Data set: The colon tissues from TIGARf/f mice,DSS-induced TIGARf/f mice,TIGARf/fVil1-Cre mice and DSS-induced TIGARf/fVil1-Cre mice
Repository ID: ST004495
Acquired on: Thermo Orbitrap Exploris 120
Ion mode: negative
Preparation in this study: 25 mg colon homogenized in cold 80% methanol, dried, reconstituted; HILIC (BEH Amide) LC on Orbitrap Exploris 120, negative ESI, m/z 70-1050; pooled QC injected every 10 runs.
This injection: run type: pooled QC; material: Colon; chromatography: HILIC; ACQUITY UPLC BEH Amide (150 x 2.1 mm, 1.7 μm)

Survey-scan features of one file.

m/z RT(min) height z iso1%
518.2559 0.69 1.1e5 - -
666.0589 0.69 1.1e5 1 51
440.2664 0.72 1.1e5 1 24
404.9917 0.72 5.6e4 - -
572.1957 0.72 4.3e4 - -
391.1057 0.72 2.7e4 - -
534.2624 0.72 2.4e4 - -
407.1147 0.73 5.1e4 - -
420.9660 0.73 4.4e4 - -
597.2885 0.73 3.3e4 1 33
392.1536 0.73 2.0e4 - -
451.1792 0.74 1.4e5 1 26
526.2267 0.74 8.2e4 - -
433.1402 0.74 2.5e4 - -
455.0045 0.75 1.0e5 - -
453.0066 0.75 6.0e4 - -
457.0026 0.75 5.1e4 - -
440.1109 0.75 3.9e4 - -
687.2267 0.75 3.8e4 1 45
541.1899 0.75 2.4e4 - -
677.4335 0.75 6.8e4 1 39
445.2989 0.76 1.1e5 1 24
671.2318 0.76 6.3e4 1 43
553.1533 0.76 5.8e4 1 33
501.3380 0.76 2.2e4 - -
395.1005 0.77 1.3e5 - -
479.3541 0.77 1.2e5 - -
509.3304 0.77 1.1e5 1 27
459.2905 0.77 8.9e4 1 33
403.2515 0.77 2.8e4 - -
478.2001 0.77 2.1e4 - -
659.2681 0.77 1.9e5 1 44
465.3399 0.77 1.4e5 - -
692.1227 0.77 1.3e5 1 56
485.2812 0.78 1.3e5 1 32
451.3232 0.78 6.9e4 - -
537.1587 0.78 6.2e4 - -
392.2551 0.78 4.9e4 - -
571.2815 0.78 4.1e4 - -
396.0856 0.78 2.0e4 - -
525.1950 0.79 1.5e5 1 35
511.3097 0.80 4.0e4 - -
393.9870 0.81 2.1e5 - -
439.2852 0.81 1.5e5 1 32
433.2138 0.81 5.8e4 - -
507.3868 0.81 2.3e4 - -
416.1533 0.82 1.9e5 - -
493.3715 0.82 9.0e4 1 31
518.2674 0.82 1.6e5 1 27
479.3545 0.82 1.6e5 1 30
537.2621 0.82 4.8e4 - -
462.2047 0.83 2.0e5 1 23
465.3400 0.83 1.9e5 1 28
605.3766 0.83 6.5e4 1 40
451.3235 0.83 1.2e5 1 32
408.0024 0.83 9.4e4 - -
433.9796 0.83 4.8e4 - -
461.8502 0.83 2.2e4 - -
503.2288 0.84 1.4e5 - -
438.1012 0.84 1.2e5 - -
403.2129 0.84 1.1e5 - -
423.2913 0.84 5.7e4 - -
437.3084 0.84 3.7e4 - -
485.2199 0.85 2.7e4 - -
419.2081 0.86 2.3e5 - -
457.1849 0.86 1.6e5 - -
539.1879 0.86 1.2e5 - -
409.2769 0.86 7.0e4 - -
1043.2413 0.87 2.4e5 - -
479.3201 0.88 1.7e5 - -
394.1512 0.88 1.7e5 - -
613.4622 0.90 1.8e5 - -
507.3146 0.90 2.2e5 - -
448.2436 0.93 2.0e5 - -
447.0632 0.94 2.1e5 - -
758.4755 0.96 1.9e5 - -
440.8940 0.96 9.4e4 - -
497.2933 0.96 9.2e4 - -
440.1506 0.97 2.0e5 - -
437.1764 0.97 2.0e5 - -
734.4753 0.97 1.9e5 - -
509.1545 0.97 1.7e5 - -
730.3027 0.97 6.6e4 - -
478.9733 0.97 5.5e4 - -
538.8711 0.97 5.1e4 - -
426.1353 0.98 2.2e5 - -
431.2259 0.98 2.1e5 - -
613.4672 0.98 2.0e5 - -
712.4913 0.98 1.7e5 - -
555.3176 0.98 1.6e5 - -
653.1961 0.98 1.5e5 - -
521.1129 0.98 1.2e5 - -
538.2321 0.98 1.2e5 - -
669.4007 0.98 1.2e5 - -
761.5501 0.98 1.2e5 - -
431.0324 0.98 1.2e5 - -
521.2473 0.98 1.1e5 - -
495.1389 0.98 1.9e5 - -
525.1384 0.98 1.8e5 - -
587.1677 0.98 1.2e5 - -
